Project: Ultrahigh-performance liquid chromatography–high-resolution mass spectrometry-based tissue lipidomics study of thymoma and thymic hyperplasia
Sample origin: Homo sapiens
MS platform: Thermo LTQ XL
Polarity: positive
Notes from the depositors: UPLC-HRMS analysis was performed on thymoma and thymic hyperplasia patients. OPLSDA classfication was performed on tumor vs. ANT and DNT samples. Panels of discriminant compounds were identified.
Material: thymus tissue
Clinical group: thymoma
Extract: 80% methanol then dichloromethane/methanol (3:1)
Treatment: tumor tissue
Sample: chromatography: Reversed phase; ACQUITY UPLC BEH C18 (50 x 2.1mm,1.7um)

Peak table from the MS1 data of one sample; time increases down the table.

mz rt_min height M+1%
231.971 5.13 2.8e4 -
370.257 5.13 2.2e4 32
251.144 5.13 2.0e4 -
274.018 5.13 1.6e4 -
771.522 5.13 1.2e4 61
792.553 5.15 5.1e4 57
746.512 5.15 3.8e4 27
360.324 5.15 3.7e4 -
428.388 5.15 3.1e4 -
416.364 5.15 2.8e4 30
386.377 5.15 2.0e4 28
223.149 5.15 1.8e4 -
102.033 5.15 1.7e4 -
397.753 5.15 1.2e4 -
148.060 5.15 1.1e4 -
384.935 5.15 1.0e4 -
243.989 5.15 1.0e4 -
422.761 5.16 2.6e4 42
434.323 5.16 2.3e4 27
265.008 5.16 1.9e4 -
267.983 5.16 1.9e4 -
287.074 5.16 1.1e4 -
806.529 5.18 6.6e4 72
806.622 5.18 4.4e4 50
807.530 5.18 3.6e4 -
431.351 5.18 2.3e4 -
200.171 5.18 2.2e4 -
836.539 5.18 1.8e4 116
876.044 5.18 1.7e4 -
338.332 5.18 1.2e4 -
408.335 5.18 1.2e4 -
757.520 5.18 1.2e4 -
489.751 5.18 1.1e4 -
861.547 5.19 2.5e4 86
834.526 5.19 2.3e4 44
850.533 5.19 1.9e4 52
912.514 5.19 1.6e4 64
844.523 5.19 1.6e4 61
922.537 5.19 1.5e4 58
505.760 5.19 1.5e4 -
1181.321 5.19 1.2e4 -
800.675 5.19 1.1e4 -
828.550 5.21 9.7e4 46
778.535 5.21 3.2e4 43
962.530 5.21 2.7e4 52
382.331 5.21 2.7e4 -
990.524 5.21 2.3e4 54
201.645 5.21 2.2e4 -
1192.817 5.21 1.3e4 -
1144.318 5.21 1.0e4 -
201.896 5.21 1.0e4 -
198.298 5.22 2.8e4 -
807.506 5.22 2.4e4 -
807.648 5.22 1.8e4 -
940.507 5.22 1.5e4 43
807.473 5.22 1.1e4 -
806.647 5.24 3.3e4 37
806.489 5.24 2.5e4 67
806.471 5.24 2.5e4 36
806.666 5.24 2.5e4 54
806.684 5.24 1.9e4 56
802.536 5.24 1.8e4 50
806.706 5.24 1.7e4 -
806.454 5.24 1.6e4 47
806.429 5.24 1.6e4 -
807.600 5.25 5.1e4 -
756.579 5.25 4.0e4 50
738.506 5.25 3.1e4 56
818.567 5.25 1.4e4 -
806.722 5.25 1.4e4 -
806.413 5.25 1.2e4 77
806.548 5.27 7.4e4 -
834.589 5.27 6.8e4 -
584.560 5.27 6.3e4 29
184.073 5.27 4.6e4 -
780.581 5.27 3.9e4 45
790.574 5.27 3.3e4 42
783.563 5.30 6.2e4 -
429.373 5.30 1.7e4 -
756.493 5.30 1.5e4 -
756.624 5.30 1.3e4 -
130.159 5.33 2.2e4 -
785.588 5.33 1.7e4 -
752.559 5.34 2.0e4 50
840.572 5.34 1.5e4 -
113.107 5.36 3.3e4 -
814.572 5.36 2.0e4 59
756.605 5.36 1.8e4 -
756.616 5.36 1.8e4 -
780.603 5.36 1.4e4 -
756.503 5.36 1.3e4 -
780.501 5.36 1.2e4 -
692.521 5.37 3.4e4 41
125.107 5.37 2.0e4 -
689.527 5.37 1.6e4 34
727.574 5.37 1.3e4 -
756.591 5.39 3.2e4 48
756.516 5.39 2.3e4 51
384.361 5.39 1.4e4 -
756.481 5.40 1.1e4 -
784.532 5.40 1.1e4 -
806.608 5.42 3.0e4 -
782.668 5.42 2.3e4 -
782.450 5.42 1.5e4 -
783.492 5.42 1.5e4 -
738.543 5.42 1.2e4 -
102.091 5.44 6.0e4 -
756.527 5.44 3.6e4 48
786.578 5.44 2.9e4 -
832.605 5.44 1.3e4 -
782.826 5.44 1.0e4 -
195.645 5.45 2.8e4 -
783.646 5.45 2.8e4 25
200.172 5.45 2.1e4 -
966.523 5.45 2.0e4 52
1165.907 5.45 1.1e4 66
782.315 5.45 1.0e4 124
804.550 5.47 6.8e4 51
820.523 5.47 1.8e4 36
938.528 5.47 1.8e4 70
898.536 5.47 1.3e4 -
195.896 5.47 1.3e4 -
782.333 5.47 1.3e4 204
273.494 5.47 1.2e4 -
782.893 5.47 1.1e4 -
782.530 5.48 8.2e4 32
782.653 5.48 4.9e4 50
782.496 5.48 4.9e4 49
782.485 5.48 3.5e4 21
785.596 5.48 1.9e4 -
783.668 5.48 1.2e4 -
756.632 5.48 1.1e4 -
782.378 5.50 1.1e4 128
782.435 5.51 1.6e4 82
782.353 5.51 1.2e4 -
882.599 5.53 5.6e4 50
817.591 5.53 3.2e4 28
715.574 5.53 2.9e4 -
198.297 5.53 2.6e4 -
810.599 5.53 1.8e4 57
200.170 5.53 1.6e4 -
783.525 5.54 1.6e4 -
853.560 5.56 4.0e4 39
184.170 5.56 2.1e4 -
719.541 5.56 2.0e4 -
790.556 5.56 1.1e4 -
785.514 5.56 1.0e4 -
816.588 5.57 6.2e4 -
384.336 5.57 2.0e4 -
540.515 5.57 1.4e4 -
716.577 5.57 1.3e4 -
540.551 5.57 1.3e4 -
102.126 5.57 1.2e4 -
832.549 5.57 1.1e4 -
230.175 5.57 1.0e4 -
852.558 5.60 1.0e5 -
171.149 5.60 7.9e4 -
810.526 5.60 3.5e4 -
624.416 5.60 2.8e4 46
114.091 5.60 1.0e4 -
740.558 5.62 2.9e4 43
174.160 5.63 9.5e4 -
228.196 5.63 3.1e4 -
652.448 5.63 2.4e4 47
739.510 5.63 1.8e4 -
788.540 5.63 1.3e4 -
718.538 5.65 5.7e4 -
436.341 5.65 3.5e4 22
431.411 5.65 2.2e4 -
273.254 5.65 1.6e4 -
566.550 5.65 1.3e4 -
928.589 5.66 1.7e4 -
784.509 5.66 1.7e4 -
768.573 5.66 1.1e4 -
738.506 5.68 3.6e4 -
200.168 5.68 1.5e4 -
427.389 5.68 1.4e4 -
356.316 5.68 1.1e4 -
115.123 5.70 1.9e4 -
811.529 5.70 1.7e4 -
782.491 5.70 1.1e4 -
111.091 5.71 2.9e4 -
104.106 5.71 2.5e4 -
782.628 5.71 2.0e4 48
631.496 5.73 4.9e4 33
822.598 5.73 2.5e4 51
1192.802 5.73 2.2e4 105
766.575 5.74 6.4e4 -
116.143 5.74 4.4e4 -
586.437 5.74 3.8e4 42
808.510 5.74 3.2e4 -
783.543 5.74 3.1e4 -
457.435 5.74 2.0e4 -
603.464 5.74 1.7e4 43
756.607 5.74 1.2e4 46
443.395 5.74 1.1e4 -
756.592 5.76 1.7e4 -
783.616 5.76 1.5e4 -
842.589 5.76 1.3e4 46
757.530 5.76 1.1e4 -
572.488 5.79 3.8e4 31
808.520 5.82 1.9e4 -
806.680 5.83 2.1e4 -
808.553 5.83 1.9e4 -
844.523 5.83 1.7e4 -
429.419 5.85 1.7e4 -
807.471 5.85 1.2e4 63
828.549 5.86 6.0e4 49
714.506 5.86 3.4e4 55
820.583 5.86 2.4e4 30
200.175 5.86 2.0e4 -
807.676 5.86 1.8e4 60
696.496 5.86 1.7e4 34
747.563 5.86 1.5e4 -
201.896 5.86 1.4e4 -
922.536 5.86 1.3e4 -
890.519 5.86 1.2e4 -
718.582 5.86 1.1e4 -
966.184 5.86 1.1e4 -
877.562 5.88 8.3e4 -
807.601 5.88 7.4e4 55
369.351 5.88 6.6e4 23
201.645 5.88 3.0e4 28
848.614 5.88 3.0e4 57
198.297 5.88 3.0e4 -
132.871 5.88 2.2e4 -
740.557 5.88 1.7e4 -
806.613 5.89 1.1e5 52
806.523 5.89 4.6e4 57
806.463 5.89 2.8e4 54
746.512 5.89 2.3e4 -
807.691 5.89 1.1e4 -
1199.771 5.89 1.1e4 -
132.760 5.91 4.4e4 -
806.472 5.91 1.9e4 -
384.336 5.91 1.9e4 41
806.703 5.91 1.5e4 -
1024.676 5.92 4.9e4 63
691.574 5.92 4.7e4 42
722.511 5.92 4.6e4 41
790.539 5.92 3.7e4 -
880.580 5.92 2.1e4 -
806.719 5.92 1.4e4 50
822.525 5.92 1.2e4 -
806.650 5.94 3.8e4 49
809.515 5.94 2.0e4 -
200.172 5.94 1.9e4 -
807.490 5.94 1.4e4 -
861.609 5.94 1.2e4 -
778.575 5.94 1.2e4 -
767.687 5.95 1.8e4 -
854.565 5.95 1.7e4 42
200.169 5.97 1.7e4 -
338.333 5.97 1.1e4 -
808.628 5.97 1.0e4 -
782.530 5.97 1.0e4 -
384.338 5.98 2.2e4 -
384.360 5.98 1.6e4 -
680.480 5.98 1.3e4 54
747.515 5.98 1.3e4 44
884.614 6.00 2.2e4 36
798.541 6.02 1.6e4 58
492.476 6.02 1.0e4 -
809.610 6.03 1.6e4 -
818.603 6.05 1.4e4 -
890.573 6.06 1.7e4 42
338.330 6.06 1.0e4 -
703.495 6.08 6.2e4 -
722.545 6.08 4.3e4 -
750.563 6.08 4.2e4 42
704.464 6.08 2.8e4 -
742.533 6.08 2.5e4 -
704.690 6.08 2.4e4 -
200.171 6.08 2.4e4 -
703.354 6.08 2.0e4 107
371.264 6.08 2.0e4 -
704.620 6.09 6.9e4 27
704.532 6.09 6.2e4 -
703.481 6.09 5.8e4 53
703.421 6.09 3.7e4 -
703.405 6.09 3.3e4 122
704.661 6.09 2.6e4 -
703.375 6.09 2.4e4 75
808.605 6.09 2.3e4 -
1066.835 6.09 2.2e4 -
704.310 6.09 1.7e4 -
703.244 6.09 1.5e4 -
703.942 6.09 1.5e4 113
703.911 6.09 1.5e4 -
703.903 6.09 1.3e4 76
703.646 6.11 7.8e4 -
703.718 6.11 3.3e4 -
703.785 6.11 2.6e4 42
703.342 6.11 2.0e4 106
704.401 6.11 1.9e4 74
703.272 6.11 1.6e4 49
703.951 6.11 1.3e4 133
703.188 6.11 1.1e4 -
703.963 6.11 1.0e4 129
156.352 6.12 3.4e4 -
704.501 6.12 2.9e4 -
716.555 6.12 2.6e4 -
704.390 6.12 2.2e4 71
703.310 6.12 1.9e4 119
703.862 6.12 1.6e4 111
705.376 6.12 1.5e4 82
705.428 6.12 1.2e4 -
705.833 6.12 1.1e4 -
808.563 6.14 4.3e4 -
176.021 6.14 3.2e4 -
706.561 6.14 2.8e4 -
787.526 6.14 2.7e4 -
1067.336 6.14 2.6e4 113
752.557 6.14 2.2e4 51
704.017 6.14 2.1e4 63
703.918 6.14 1.9e4 72
704.000 6.14 1.9e4 -
704.144 6.14 1.8e4 142
728.519 6.14 1.5e4 -
703.934 6.14 1.4e4 138
703.146 6.14 1.4e4 -
704.154 6.14 1.4e4 -
702.575 6.14 1.4e4 46
1066.349 6.14 1.4e4 -
698.190 6.14 1.3e4 -
703.095 6.14 1.2e4 -
714.556 6.14 1.2e4 102
704.083 6.14 1.1e4 158
704.244 6.14 1.1e4 136
704.543 6.15 9.1e4 16
766.575 6.15 7.8e4 50
175.896 6.15 5.8e4 13
156.241 6.15 4.6e4 -
198.302 6.15 3.7e4 -
704.504 6.15 3.1e4 37
685.566 6.15 2.7e4 47
708.557 6.15 2.4e4 -
703.333 6.15 2.4e4 79
176.147 6.15 2.3e4 -
806.545 6.15 2.3e4 -
704.413 6.15 2.3e4 44
703.302 6.15 2.2e4 73
704.123 6.15 1.7e4 166
703.926 6.15 1.6e4 99
703.225 6.15 1.5e4 -
796.584 6.15 1.4e4 -
703.195 6.15 1.4e4 -
709.028 6.15 1.3e4 -
705.728 6.15 1.1e4 -
703.121 6.15 1.1e4 -
715.550 6.17 4.8e4 79
727.561 6.17 1.8e4 -
705.751 6.17 1.7e4 -
704.052 6.17 1.6e4 170
723.548 6.17 1.6e4 60
703.894 6.17 1.6e4 75
703.971 6.17 1.5e4 -
703.286 6.17 1.3e4 68
703.050 6.17 1.2e4 73
703.032 6.17 1.1e4 187
703.216 6.17 1.1e4 -
705.119 6.17 1.0e4 73
703.179 6.17 1.0e4 -
703.694 6.18 5.4e4 32
703.683 6.18 5.1e4 42
705.603 6.18 4.4e4 -
723.047 6.18 3.8e4 -
703.324 6.18 2.4e4 93
806.615 6.18 1.9e4 -
705.528 6.18 1.7e4 -
1074.331 6.18 1.5e4 -
704.026 6.18 1.4e4 105
703.889 6.18 1.3e4 127
703.262 6.18 1.2e4 -
703.982 6.18 1.2e4 107
734.511 6.18 1.1e4 -
776.579 6.20 7.9e4 41
766.542 6.20 2.8e4 59
793.608 6.20 1.5e4 -
1066.853 6.20 1.5e4 103
888.592 6.20 1.2e4 -
786.526 6.21 4.1e4 -
709.544 6.21 2.6e4 -
703.208 6.21 1.2e4 -
862.623 6.23 4.1e4 -
198.218 6.23 1.1e4 -
754.537 6.24 1.7e4 66
768.592 6.26 2.4e4 -
185.377 6.26 2.3e4 -
518.492 6.26 1.0e4 -
721.585 6.27 6.6e4 41
755.052 6.27 2.1e4 -
734.578 6.27 1.7e4 -
863.626 6.27 1.5e4 -
185.492 6.27 1.2e4 -
185.512 6.27 1.1e4 -
782.261 6.28 2.9e4 -
732.488 6.28 1.9e4 -
762.047 6.28 1.5e4 121
782.148 6.28 1.3e4 -
